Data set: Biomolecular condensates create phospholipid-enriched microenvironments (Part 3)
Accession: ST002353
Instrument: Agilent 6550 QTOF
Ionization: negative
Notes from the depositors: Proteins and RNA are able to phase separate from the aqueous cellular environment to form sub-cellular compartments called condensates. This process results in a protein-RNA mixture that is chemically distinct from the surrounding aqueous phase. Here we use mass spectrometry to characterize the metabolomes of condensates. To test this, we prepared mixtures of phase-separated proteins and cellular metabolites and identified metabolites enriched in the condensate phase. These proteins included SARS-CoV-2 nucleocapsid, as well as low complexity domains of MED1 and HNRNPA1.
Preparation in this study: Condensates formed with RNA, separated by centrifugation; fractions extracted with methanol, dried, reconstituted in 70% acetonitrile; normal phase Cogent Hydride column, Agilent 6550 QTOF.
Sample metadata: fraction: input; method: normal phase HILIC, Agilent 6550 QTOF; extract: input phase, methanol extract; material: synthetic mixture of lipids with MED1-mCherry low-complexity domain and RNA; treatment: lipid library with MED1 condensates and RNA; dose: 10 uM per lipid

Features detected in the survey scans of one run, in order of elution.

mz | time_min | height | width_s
388.987 | 25.78 | 3.7e3 | 4
310.024 | 25.80 | 3.4e4 | 20
252.999 | 25.80 | 2.3e4 | 27
223.011 | 25.80 | 2.1e4 | 36
252.003 | 25.80 | 1.8e4 | 25
353.033 | 25.80 | 9.8e3 | 22
251.007 | 25.80 | 8.4e3 | 14
463.181 | 25.80 | 4.7e3 | 20
352.034 | 25.80 | 4.0e3 | 12
309.027 | 25.82 | 1.9e4 | 20
265.026 | 25.82 | 1.5e4 | 9
269.009 | 25.82 | 7.0e3 | 13
230.988 | 25.82 | 5.0e3 | 11
34.968 | 25.82 | 3.8e3 | 11
324.038 | 25.82 | 3.2e3 | 8
267.014 | 25.83 | 3.3e4 | 21
266.017 | 25.83 | 2.9e4 | 20
222.011 | 25.83 | 1.6e4 | 30
172.030 | 25.83 | 7.4e3 | 38
679.108 | 25.83 | 6.0e3 | 16
322.005 | 25.83 | 4.1e3 | 9
268.013 | 25.85 | 8.1e3 | 25
233.043 | 25.86 | 2.6e4 | 21
191.035 | 25.86 | 1.4e4 | 12
308.035 | 25.86 | 5.9e3 | 13
281.037 | 25.86 | 4.9e3 | 12
665.093 | 25.86 | 4.4e3 | 11
671.142 | 25.86 | 3.9e3 | 8
236.041 | 25.88 | 1.3e4 | 13
127.002 | 25.88 | 8.5e3 | 44
267.087 | 25.88 | 8.0e3 | 41
321.005 | 25.88 | 3.3e3 | 16
277.049 | 25.90 | 7.9e3 | 18
279.160 | 25.90 | 5.9e3 | 20
161.046 | 25.90 | 4.4e3 | 14
443.188 | 25.90 | 3.9e3 | 13
703.049 | 25.90 | 3.8e3 | 8
416.023 | 25.91 | 3.9e3 | 8
755.020 | 25.91 | 3.4e3 | 6
695.082 | 25.93 | 7.5e3 | 14
